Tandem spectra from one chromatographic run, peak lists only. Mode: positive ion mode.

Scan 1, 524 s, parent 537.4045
mz,Rel. Int.
369.205,1.00
370.206,0.47
458.851,0.40
111.043,0.28
431.748,0.27
535.828,0.26
404.189,0.25
369.013,0.25
534.286,0.25
301.081,0.24
231.273,0.23
443.191,0.23
519.131,0.23
320.984,0.22
433.880,0.22
185.050,0.21
259.117,0.21
352.054,0.21
392.037,0.21
534.001,0.21
300.957,0.20
522.497,0.20
213.827,0.20
380.312,0.20
119.019,0.20
218.892,0.20
233.808,0.20
359.279,0.20

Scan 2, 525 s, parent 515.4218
mz,Rel. Int.
143.016,1.00
115.019,0.60
145.008,0.48
495.344,0.38
203.095,0.38
163.116,0.37
89.006,0.36
429.340,0.35
231.201,0.34
513.405,0.34
262.863,0.32
512.486,0.32
287.146,0.30
445.339,0.30
86.904,0.29
133.080,0.27
378.943,0.27
133.031,0.27
496.820,0.27
302.222,0.26
144.016,0.25
299.064,0.25
159.031,0.25
133.105,0.24
230.116,0.24
254.194,0.24
291.109,0.24
116.016,0.22

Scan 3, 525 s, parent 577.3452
mz,Rel. Int.
240.958,1.00
242.960,0.46
170.937,0.21
409.148,0.20
168.940,0.19
411.140,0.19
308.066,0.17
165.133,0.16
577.345,0.16
574.869,0.15
508.291,0.14
538.439,0.14
574.385,0.14
219.744,0.14
150.847,0.13
222.941,0.13
365.139,0.13
445.360,0.13
181.942,0.12
201.146,0.12
371.303,0.12
426.380,0.12
303.199,0.12
547.371,0.12
178.929,0.11
545.454,0.11
256.293,0.11
410.145,0.11

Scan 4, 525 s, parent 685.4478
mz,Rel. Int.
685.439,1.00
537.394,0.31
197.110,0.17
418.982,0.17
667.110,0.17
269.010,0.16
683.219,0.16
101.058,0.15
221.097,0.15
346.219,0.15
655.074,0.15
311.303,0.15
538.375,0.14
317.177,0.13
681.618,0.13
677.783,0.13
176.041,0.13
205.197,0.13
332.224,0.13
662.071,0.13
173.080,0.12
359.185,0.12
683.486,0.12
683.765,0.12
577.903,0.12
426.319,0.11
611.299,0.11
617.466,0.11

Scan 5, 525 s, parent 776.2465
mz,Rel. Int.
355.069,1.00
223.060,0.84
299.057,0.75
356.070,0.68
147.064,0.60
281.050,0.58
301.064,0.56
283.039,0.55
360.027,0.54
359.027,0.51
342.022,0.51
207.029,0.49
149.048,0.48
285.011,0.48
430.099,0.46
267.993,0.45
537.398,0.40
429.266,0.39
300.063,0.37
587.357,0.36
358.209,0.35
669.466,0.35
269.004,0.34
372.098,0.34
136.109,0.32
371.090,0.32
415.031,0.31
587.323,0.31

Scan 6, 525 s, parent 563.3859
mz,Rel. Int.
561.402,1.00
109.105,0.98
560.375,0.98
529.315,0.87
525.394,0.83
173.104,0.79
173.127,0.79
282.290,0.79
360.174,0.79
218.092,0.77
283.270,0.75
298.260,0.75
393.323,0.75
310.299,0.73
332.202,0.73
488.304,0.73
110.103,0.67
395.675,0.67
483.824,0.67
150.097,0.65
559.935,0.65
561.524,0.65
475.294,0.63
248.019,0.62
521.278,0.62
443.380,0.58
517.364,0.58
524.004,0.58

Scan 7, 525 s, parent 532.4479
mz,Rel. Int.
143.017,1.00
115.020,0.75
443.351,0.52
105.000,0.51
530.357,0.50
371.242,0.50
153.131,0.48
127.148,0.47
364.175,0.47
529.435,0.47
260.198,0.45
161.029,0.44
270.138,0.44
530.209,0.44
133.029,0.43
148.119,0.43
381.808,0.43
155.068,0.42
288.801,0.42
307.811,0.42
109.101,0.41
145.011,0.41
271.238,0.41
430.244,0.41
257.129,0.40
393.185,0.40
400.173,0.40
140.144,0.38

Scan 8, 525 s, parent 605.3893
mz,Rel. Int.
538.394,1.00
537.390,0.66
603.402,0.39
603.452,0.25
163.154,0.24
598.348,0.23
565.435,0.22
231.204,0.20
521.283,0.19
603.862,0.19
150.122,0.18
191.176,0.18
253.057,0.18
336.796,0.17
493.344,0.16
229.196,0.16
601.853,0.16
602.870,0.15
75.099,0.15
268.834,0.14
601.482,0.14
443.464,0.14
471.834,0.14
503.229,0.14
538.001,0.14
407.971,0.13
540.390,0.13
603.564,0.13

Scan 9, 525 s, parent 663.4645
mz,Rel. Int.
551.329,1.00
607.391,0.68
495.267,0.51
661.437,0.44
608.403,0.33
497.267,0.31
661.473,0.25
291.112,0.23
552.334,0.19
641.332,0.19
149.017,0.18
660.429,0.18
661.027,0.18
121.066,0.17
496.265,0.16
553.338,0.16
609.398,0.16
523.325,0.16
531.291,0.16
575.222,0.16
383.139,0.15
390.352,0.15
404.289,0.15
446.192,0.15
659.616,0.15
289.098,0.15
366.410,0.15
419.251,0.15

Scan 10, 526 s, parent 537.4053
mz,Rel. Int.
369.205,1.00
370.195,0.59
452.393,0.41
531.158,0.41
280.040,0.36
501.681,0.36
399.823,0.35
457.709,0.35
388.189,0.34
492.902,0.34
117.938,0.34
288.098,0.34
301.081,0.34
388.883,0.32
535.345,0.32
95.089,0.32
246.092,0.32
288.875,0.32
488.392,0.32
150.918,0.31
174.108,0.31
188.062,0.31
314.277,0.31
392.250,0.31
458.454,0.31
512.391,0.31
272.758,0.30
347.383,0.30

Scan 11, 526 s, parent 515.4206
mz,Rel. Int.
143.016,1.00
133.030,0.35
115.021,0.27
104.999,0.26
81.871,0.19
142.921,0.19
407.665,0.19
116.026,0.19
161.030,0.19
359.354,0.19
93.069,0.18
111.045,0.18
137.133,0.18
513.402,0.18
89.008,0.17
312.174,0.17
115.038,0.17
446.285,0.17
144.025,0.16
458.365,0.16
513.359,0.16
301.814,0.15
268.169,0.15
318.784,0.14
426.816,0.14
512.319,0.14
512.833,0.14
58.934,0.14

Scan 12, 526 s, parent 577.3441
mz,Rel. Int.
240.957,1.00
242.957,0.50
168.937,0.33
409.140,0.28
411.146,0.25
575.388,0.21
222.946,0.20
243.958,0.17
535.391,0.17
217.231,0.15
339.295,0.14
122.935,0.14
575.410,0.14
574.239,0.13
472.530,0.13
346.215,0.12
161.030,0.12
412.279,0.12
152.924,0.12
186.942,0.11
271.231,0.11
410.144,0.11
475.329,0.11
241.964,0.11
270.020,0.11
168.971,0.10
170.939,0.10
224.949,0.10

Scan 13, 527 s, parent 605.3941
mz,Rel. Int.
537.391,1.00
538.404,0.78
603.402,0.70
603.416,0.56
539.416,0.35
98.986,0.32
508.089,0.28
445.318,0.26
135.115,0.25
107.092,0.24
565.445,0.23
602.439,0.23
133.084,0.23
548.405,0.23
564.451,0.23
566.439,0.23
207.060,0.22
194.148,0.22
268.971,0.22
517.382,0.22
602.471,0.21
221.088,0.20
603.241,0.20
168.071,0.19
430.124,0.19
597.472,0.19
95.089,0.18
329.213,0.18

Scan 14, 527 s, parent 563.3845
mz,Rel. Int.
561.400,1.00
561.372,0.57
335.151,0.44
474.960,0.44
117.071,0.42
189.125,0.42
560.406,0.42
189.169,0.41
215.145,0.40
193.165,0.38
407.263,0.36
520.460,0.36
415.101,0.35
437.028,0.35
478.794,0.32
134.101,0.31
430.744,0.31
341.193,0.30
547.357,0.30
560.350,0.30
277.140,0.28
438.282,0.28
460.353,0.28
561.495,0.28
310.285,0.27
462.289,0.27
183.063,0.27
203.853,0.27

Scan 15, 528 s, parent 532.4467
mz,Rel. Int.
143.016,1.00
115.025,0.26
144.021,0.22
105.000,0.17
89.006,0.14
354.179,0.14
145.007,0.13
284.210,0.12
167.185,0.11
102.133,0.11
489.322,0.11
203.181,0.11
529.458,0.11
100.988,0.11
170.103,0.11
172.121,0.10
107.086,0.10
529.499,0.10
285.967,0.09
265.066,0.09
403.281,0.09
123.114,0.09
133.029,0.09
188.144,0.09
529.366,0.09
130.071,0.09
329.202,0.09
347.198,0.09

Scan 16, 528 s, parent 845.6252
mz,Rel. Int.
279.089,1.00
674.474,0.48
561.342,0.46
744.318,0.46
70.909,0.40
297.041,0.39
603.330,0.39
207.097,0.38
311.085,0.35
97.037,0.34
842.530,0.34
315.252,0.33
610.911,0.33
117.101,0.32
537.386,0.32
837.045,0.32
205.086,0.31
263.862,0.31
822.511,0.31
843.807,0.31
179.099,0.31
235.103,0.31
634.908,0.31
642.972,0.31
734.503,0.31
115.074,0.30
491.247,0.30
571.796,0.30

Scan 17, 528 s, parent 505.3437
mz,Rel. Int.
372.236,1.00
139.112,0.95
155.068,0.89
503.297,0.82
503.347,0.82
122.098,0.79
486.494,0.79
502.399,0.79
123.118,0.77
135.113,0.75
165.066,0.71
287.258,0.66
313.255,0.61
405.246,0.61
503.334,0.61
404.705,0.57
502.341,0.55
261.069,0.54
182.159,0.52
503.317,0.52
381.178,0.50
281.044,0.48
278.275,0.46
163.141,0.43
364.945,0.43
502.739,0.41
446.344,0.38
405.467,0.23

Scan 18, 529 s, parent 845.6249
mz,Rel. Int.
279.093,1.00
785.601,0.90
280.089,0.74
205.084,0.67
673.451,0.61
215.073,0.58
297.099,0.56
233.086,0.54
175.066,0.53
561.343,0.48
808.006,0.48
207.102,0.46
66.955,0.41
143.098,0.40
397.110,0.40
236.104,0.39
297.151,0.37
391.277,0.36
393.241,0.36
101.975,0.35
489.308,0.35
387.891,0.34
680.471,0.33
778.947,0.33
842.917,0.33
604.768,0.32
843.911,0.32
621.354,0.32

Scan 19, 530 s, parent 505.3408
mz,Rel. Int.
505.334,1.00
503.328,0.34
503.299,0.27
394.216,0.19
336.096,0.18
470.301,0.18
282.049,0.17
324.977,0.17
139.072,0.16
248.208,0.16
265.147,0.16
243.993,0.15
127.034,0.15
502.327,0.15
361.183,0.14
443.288,0.13
371.231,0.13
487.421,0.13
251.151,0.13
447.312,0.13
123.116,0.12
216.115,0.12
225.110,0.12
393.327,0.12
191.079,0.12
421.218,0.12
503.372,0.12
113.064,0.11

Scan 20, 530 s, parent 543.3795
mz,Rel. Int.
540.393,1.00
541.391,0.68
218.999,0.42
137.133,0.41
329.103,0.34
259.031,0.31
162.938,0.26
145.105,0.25
233.005,0.24
165.156,0.23
242.190,0.23
528.341,0.23
539.373,0.23
134.944,0.23
365.231,0.22
362.391,0.22
415.430,0.22
108.077,0.21
172.976,0.21
223.105,0.21
337.250,0.21
223.135,0.21
241.095,0.21
541.826,0.21
188.923,0.20
196.108,0.20
180.953,0.19
200.038,0.19

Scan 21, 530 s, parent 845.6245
mz,Rel. Int.
786.600,1.00
235.099,0.97
843.650,0.95
279.082,0.87
233.079,0.85
449.212,0.84
561.338,0.82
297.095,0.80
842.655,0.71
537.392,0.66
811.969,0.65
177.860,0.61
305.094,0.59
656.972,0.59
280.093,0.58
512.681,0.58
298.092,0.57
674.459,0.57
189.087,0.55
305.164,0.55
429.234,0.55
207.101,0.54
129.989,0.52
786.543,0.52
327.277,0.51
562.328,0.51
808.847,0.51
842.244,0.51

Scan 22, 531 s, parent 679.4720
mz,Rel. Int.
677.459,1.00
674.400,0.81
677.549,0.67
121.067,0.65
659.622,0.65
551.300,0.64
308.109,0.63
675.468,0.58
677.585,0.58
676.428,0.56
135.083,0.55
487.320,0.55
135.120,0.54
54.084,0.53
414.263,0.51
524.593,0.51
562.931,0.49
120.055,0.47
212.091,0.47
338.351,0.47
342.154,0.47
519.450,0.47
607.400,0.47
637.498,0.47
389.237,0.45
479.117,0.45
497.287,0.45
527.263,0.44

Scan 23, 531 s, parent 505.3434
mz,Rel. Int.
503.373,1.00
286.152,0.97
109.118,0.92
319.194,0.78
503.305,0.75
112.046,0.71
412.240,0.70
170.114,0.68
449.301,0.67
469.904,0.67
486.293,0.67
166.152,0.65
266.984,0.63
417.221,0.63
457.915,0.62
502.360,0.62
367.170,0.59
468.228,0.59
381.175,0.54
468.347,0.54
502.320,0.54
489.405,0.52
287.869,0.51
465.287,0.51
230.143,0.49
501.299,0.49
193.171,0.48
332.856,0.48

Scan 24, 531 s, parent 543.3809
mz,Rel. Int.
540.395,1.00
541.408,0.77
180.945,0.41
543.386,0.35
234.948,0.35
540.697,0.33
342.265,0.32
541.341,0.30
140.151,0.28
331.134,0.28
220.973,0.27
222.185,0.27
182.937,0.26
149.131,0.24
247.137,0.24
90.911,0.24
372.375,0.23
353.318,0.22
447.700,0.22
534.053,0.22
64.038,0.21
121.102,0.21
447.417,0.21
499.295,0.21
196.122,0.20
221.000,0.20
291.184,0.20
306.964,0.20

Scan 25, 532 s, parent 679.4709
mz,Rel. Int.
677.458,1.00
624.395,0.59
566.359,0.56
677.416,0.55
439.201,0.53
222.122,0.50
677.773,0.50
632.477,0.49
440.214,0.45
137.137,0.43
273.189,0.43
456.195,0.43
561.359,0.43
573.319,0.43
420.206,0.42
676.451,0.42
549.529,0.41
184.117,0.40
171.138,0.39
400.198,0.39
148.088,0.38
537.396,0.37
568.929,0.37
219.184,0.36
331.354,0.36
165.135,0.35
241.110,0.35
326.341,0.35

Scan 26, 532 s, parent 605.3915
mz,Rel. Int.
537.395,1.00
538.399,0.55
603.399,0.23
134.914,0.23
558.420,0.23
539.429,0.21
561.345,0.21
178.998,0.20
197.071,0.19
537.449,0.19
307.257,0.19
221.183,0.19
138.069,0.18
565.430,0.18
311.219,0.18
344.041,0.18
603.431,0.17
109.099,0.16
408.248,0.16
540.159,0.16
164.009,0.15
331.115,0.15
421.361,0.15
602.457,0.15
560.336,0.14
566.605,0.14
363.149,0.14
498.308,0.14

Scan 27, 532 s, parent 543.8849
mz,Rel. Int.
541.434,1.00
95.083,0.41
190.156,0.39
329.105,0.38
222.968,0.38
133.105,0.37
171.114,0.37
259.025,0.35
162.939,0.35
158.836,0.34
108.920,0.33
184.985,0.33
261.039,0.33
205.953,0.33
104.991,0.32
218.999,0.32
332.104,0.32
359.219,0.32
457.335,0.32
497.961,0.32
195.114,0.31
397.380,0.31
162.923,0.30
541.402,0.30
252.968,0.29
439.124,0.29
233.008,0.28
378.254,0.28

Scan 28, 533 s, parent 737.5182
mz,Rel. Int.
735.479,1.00
734.571,0.54
226.082,0.49
206.102,0.48
205.807,0.45
533.339,0.43
91.978,0.42
717.645,0.42
728.455,0.41
205.100,0.41
436.285,0.41
662.548,0.41
734.502,0.41
472.228,0.40
158.954,0.39
561.708,0.39
582.410,0.38
661.401,0.38
615.085,0.36
708.917,0.36
310.278,0.35
501.712,0.34
314.249,0.33
457.335,0.33
459.252,0.33
435.819,0.32
507.502,0.32
629.323,0.32

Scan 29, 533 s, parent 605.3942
mz,Rel. Int.
537.390,1.00
538.396,0.78
603.398,0.47
539.393,0.30
505.204,0.28
602.534,0.24
151.160,0.22
600.199,0.22
109.097,0.21
347.353,0.21
376.239,0.20
305.688,0.20
393.263,0.19
150.910,0.18
309.952,0.18
372.216,0.18
293.061,0.18
397.192,0.18
178.998,0.17
275.119,0.17
565.458,0.17
268.912,0.17
481.253,0.17
151.128,0.16
459.247,0.16
495.109,0.16
516.381,0.16
517.372,0.16

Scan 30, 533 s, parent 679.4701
mz,Rel. Int.
679.460,1.00
677.444,0.40
164.106,0.25
537.377,0.24
338.335,0.22
676.456,0.22
323.968,0.21
676.343,0.21
341.160,0.20
165.117,0.19
677.383,0.19
150.124,0.19
537.389,0.19
409.282,0.17
221.108,0.17
677.579,0.17
639.458,0.16
677.464,0.16
455.196,0.16
668.091,0.16
327.089,0.15
423.381,0.15
540.422,0.15
273.175,0.14
493.365,0.14
476.258,0.14
343.130,0.13
441.123,0.13

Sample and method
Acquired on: maXis
Dose: 10 µM
Run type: standard
Extract: methanol
Data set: NIH Pharmacologically Active Library
Repository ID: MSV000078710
